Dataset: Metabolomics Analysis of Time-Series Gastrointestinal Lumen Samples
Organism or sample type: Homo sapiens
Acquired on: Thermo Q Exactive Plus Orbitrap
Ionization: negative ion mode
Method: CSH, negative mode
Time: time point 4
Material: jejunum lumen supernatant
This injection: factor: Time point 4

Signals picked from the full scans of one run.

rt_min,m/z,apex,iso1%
12.34,196.024,1.8e5,-
12.34,339.199,1.2e5,-
12.34,1370.132,1.2e5,88
12.34,338.936,9.8e4,-
12.35,220.019,2.0e5,-
12.35,199.169,1.8e5,-
12.35,389.290,1.4e5,-
12.35,221.154,1.3e5,-
12.36,197.079,2.9e5,-
12.36,212.096,2.4e5,-
12.36,227.201,2.1e5,-
12.36,213.135,1.5e5,-
12.36,312.171,1.3e5,-
12.36,234.133,1.0e5,-
12.36,198.112,6.5e4,-
12.37,126.091,3.7e5,-
12.37,290.175,1.9e5,-
12.37,352.212,1.7e5,-
12.37,160.096,1.2e5,-
12.37,287.197,1.2e5,-
12.37,203.031,1.1e5,-
12.38,141.052,2.4e5,-
12.38,141.022,1.7e5,-
12.38,212.099,1.5e5,-
12.38,138.018,1.5e5,-
12.38,333.262,1.4e5,-
12.38,194.987,1.3e5,-
12.38,183.102,6.0e4,-
12.38,212.052,2.3e5,-
12.38,129.054,2.0e5,-
12.38,115.075,1.7e5,-
12.38,144.110,1.6e5,-
12.38,282.975,1.5e5,-
12.38,441.279,1.1e5,-
12.38,1372.133,5.9e4,-
12.39,213.089,1.6e5,-
12.39,265.147,1.3e5,-
12.40,304.212,1.5e5,-
12.40,241.106,1.4e5,-
12.40,119.024,1.0e5,-
12.41,425.337,9.4e4,-
12.41,232.975,6.3e4,-
12.41,211.226,2.0e5,-
12.42,181.053,1.4e5,-
12.44,356.280,3.0e5,-
12.44,212.096,2.2e5,-
12.44,135.034,2.2e5,-
12.44,281.248,2.2e5,-
12.44,174.112,1.8e5,-
12.44,328.167,1.5e5,-
12.44,212.048,1.3e5,-
12.44,158.125,1.2e5,-
12.44,168.029,1.2e5,-
12.44,242.985,1.2e5,-
12.44,242.175,1.1e5,-
12.45,137.026,1.6e5,-
12.45,221.154,1.3e5,-
12.45,370.258,1.1e5,-
12.45,239.089,1.0e5,-
12.45,241.216,7.1e4,-
12.45,155.070,6.1e4,-
12.45,233.154,1.5e5,-
12.45,135.044,1.4e5,-
12.45,150.000,1.1e5,-
12.45,269.212,6.0e4,-
12.45,262.066,5.9e4,-
12.46,365.266,2.3e5,22
12.46,148.112,1.4e5,-
12.46,136.015,1.0e5,-
12.47,211.928,4.1e5,-
12.47,297.152,3.3e5,-
12.47,411.287,2.6e5,-
12.47,274.180,2.5e5,-
12.47,141.047,2.1e5,-
12.47,417.321,2.0e5,-
12.47,417.304,1.0e5,-
12.48,263.949,3.8e5,-
12.48,157.086,3.3e5,-
12.48,375.178,1.8e5,-
12.48,383.174,1.3e5,-
12.48,236.104,1.1e5,-
12.48,270.942,6.8e4,-
12.48,140.985,2.5e5,-
12.48,215.081,1.3e5,-
12.48,240.982,1.2e5,-
12.48,461.365,1.0e5,-
12.49,171.101,3.4e5,-
12.49,172.097,2.6e5,-
12.49,118.028,2.4e5,-
12.49,123.011,2.3e5,-
12.49,184.096,1.3e5,-
12.49,137.034,1.3e5,-
12.49,132.055,1.3e5,-
12.49,240.160,1.2e5,-
12.49,348.230,1.2e5,-
12.49,371.235,1.2e5,-
12.49,211.066,6.5e4,-
12.50,226.144,1.0e5,-
12.50,158.081,5.9e4,-
12.51,372.274,2.2e5,-
12.51,213.133,1.4e5,-
12.51,146.964,1.1e5,-
12.51,236.976,6.8e4,-
12.52,213.014,1.7e5,-
12.52,204.940,1.1e5,-
12.52,135.034,2.1e5,-
12.52,212.099,1.6e5,-
12.52,212.048,1.3e5,-
12.53,143.990,1.9e5,-
12.53,141.009,1.7e5,-
12.53,207.138,6.0e4,-
12.53,142.022,5.9e4,-
12.54,123.007,1.0e5,-
12.54,326.918,6.3e4,-
12.54,119.945,1.5e5,-
12.54,232.169,1.2e5,-
12.54,294.986,9.8e4,-
12.54,341.126,9.3e4,-
12.56,257.051,1.0e5,-
12.56,200.128,6.2e4,-
12.57,320.970,6.3e4,-
12.57,265.946,1.2e5,-
12.57,140.107,1.2e5,-
12.57,212.103,1.1e5,-
12.58,121.028,3.6e5,-
12.59,241.019,1.8e5,-
12.59,483.326,1.7e5,-
12.59,370.258,6.3e4,-
12.60,282.975,1.6e5,-
12.60,373.313,1.2e5,-
12.60,420.939,1.2e5,-
12.60,252.946,1.1e5,-
12.60,268.800,1.0e5,-
12.60,179.073,6.2e4,-
12.60,256.933,6.2e4,-
12.61,338.936,1.5e5,-
12.61,268.116,1.4e5,-
12.61,253.105,7.0e4,-
12.61,211.226,2.4e5,-
12.61,212.927,2.3e5,-
12.62,212.100,1.7e5,-
12.62,157.014,8.0e4,-
12.62,263.012,5.9e4,-
12.64,118.968,3.1e5,-
12.64,266.962,2.2e5,-
12.64,212.052,1.7e5,-
12.64,141.022,1.7e5,-
12.64,350.962,1.4e5,-
12.64,213.089,1.4e5,-
12.64,199.044,1.3e5,-
12.64,132.055,1.1e5,-
12.64,423.275,6.3e4,-
12.64,159.101,4.2e5,-
12.64,280.978,3.8e5,-
12.64,334.949,2.5e5,-
12.64,439.282,2.4e5,-
12.64,324.921,1.7e5,-
12.64,213.925,1.5e5,-
12.64,370.033,1.2e5,-
12.64,421.298,1.1e5,-
12.64,388.957,6.1e4,-
12.64,215.081,5.9e4,-
12.65,145.086,3.5e5,-
12.65,216.933,1.7e5,-
12.65,305.986,1.2e5,-
12.65,472.956,1.1e5,-
12.65,336.947,6.9e4,-
12.65,269.248,6.4e4,-
12.65,392.908,5.9e4,-
12.66,420.322,2.8e5,-
12.66,143.070,1.9e5,-
12.66,245.983,1.5e5,-
12.66,446.981,6.5e4,-
12.67,226.090,5.1e5,-
12.67,346.065,1.2e5,-
12.67,187.096,6.6e4,-
12.67,130.950,6.1e4,-
12.67,220.019,2.5e5,-
12.67,137.026,1.9e5,-
12.67,198.047,1.9e5,-
12.67,131.070,1.5e5,-
12.68,134.046,3.8e5,-
12.68,173.117,3.5e5,-
12.68,215.003,2.8e5,-
12.68,240.978,2.2e5,-
12.68,136.990,2.2e5,-
12.68,183.032,2.1e5,-
12.68,369.996,2.1e5,-
12.68,416.952,1.9e5,-
12.68,402.937,1.4e5,-
12.68,268.959,6.2e4,-
12.69,155.000,3.8e5,-
12.69,348.965,3.7e5,-
12.69,272.095,3.4e5,-
12.69,171.026,3.3e5,-
12.69,269.087,3.2e5,-
12.69,202.986,2.8e5,-
12.69,273.978,2.2e5,-
12.69,302.088,1.4e5,-
12.69,226.053,1.3e5,-
12.69,266.046,1.1e5,-
12.69,175.096,7.0e4,-
12.70,494.968,4.2e5,-
12.70,403.020,4.2e5,-
12.70,321.017,3.9e5,-
12.70,389.005,3.7e5,-
12.70,170.006,3.3e5,-
12.70,412.965,3.2e5,-
12.70,142.995,3.2e5,-
12.70,444.984,3.1e5,-
12.70,430.968,3.1e5,-
12.70,512.971,3.0e5,-
12.70,330.963,2.3e5,-
12.70,366.992,2.3e5,-
12.70,564.987,2.2e5,-
12.70,446.027,2.1e5,-
12.70,482.984,2.0e5,-
12.70,160.978,1.9e5,-
12.70,125.042,1.7e5,-
12.70,176.959,1.3e5,-
12.70,304.210,9.2e4,-
12.71,362.981,5.5e5,-
12.71,480.986,3.6e5,-
12.71,154.995,3.0e5,-
12.71,218.005,2.6e5,-
12.71,351.083,2.5e5,-
12.71,526.987,2.2e5,-
12.71,364.978,1.5e5,-
12.71,284.990,1.5e5,-
12.71,466.970,1.0e5,-
12.71,661.007,4.8e5,-
12.71,316.978,4.4e5,-
12.71,675.022,4.4e5,-
12.71,574.992,4.4e5,-
12.71,398.983,4.0e5,-
12.71,642.979,3.8e5,-
12.71,492.989,3.2e5,-
12.71,724.983,3.1e5,-
12.71,656.996,2.4e5,-
12.71,248.996,1.3e5,-
12.71,429.013,1.2e5,-
12.71,258.079,1.1e5,-
12.72,256.082,4.5e5,-
12.72,497.001,4.3e5,-
12.72,560.977,3.9e5,-
12.72,181.008,3.6e5,-
12.72,478.974,2.9e5,-
12.72,410.987,2.9e5,-
12.72,396.970,2.3e5,-
12.73,344.135,5.0e5,-
12.73,123.901,2.5e5,-
12.73,341.127,1.9e5,-
12.73,116.919,7.8e4,-
12.73,135.034,2.2e5,-
12.73,262.020,1.8e5,-
12.73,383.174,1.4e5,-
12.74,212.927,2.3e5,-
12.74,186.038,1.8e5,-
12.74,240.105,1.6e5,-
12.74,213.089,1.4e5,-
12.75,212.099,2.1e5,-
12.75,393.283,1.4e5,-
12.75,215.081,1.0e5,-
12.75,212.045,8.3e4,-
12.75,264.016,1.4e5,-
12.77,143.990,2.2e5,-
12.77,116.933,1.9e5,-
12.78,243.952,1.6e5,-
12.78,221.023,8.8e4,-
12.79,198.896,2.0e5,-
12.79,328.983,1.4e5,-
12.79,266.011,7.5e4,-
12.80,144.026,9.5e4,-
12.81,352.945,8.4e4,-
12.82,220.991,1.3e5,-
12.82,215.081,9.3e4,-
12.83,141.046,1.5e5,-
12.83,213.136,1.2e5,-
12.84,139.006,1.5e5,-
12.84,157.969,2.2e5,-
12.84,279.232,9.1e4,-
12.86,154.995,1.4e5,-
12.88,212.926,2.6e5,-
12.88,211.226,1.8e5,-
12.89,141.047,1.1e5,-
12.90,500.915,1.1e5,-
12.90,164.045,8.4e4,-
12.90,276.874,8.3e4,-
12.91,213.133,1.3e5,-
12.91,336.909,7.8e4,-
12.92,135.034,1.5e5,-
12.94,135.034,2.0e5,-
12.96,139.006,1.3e5,-
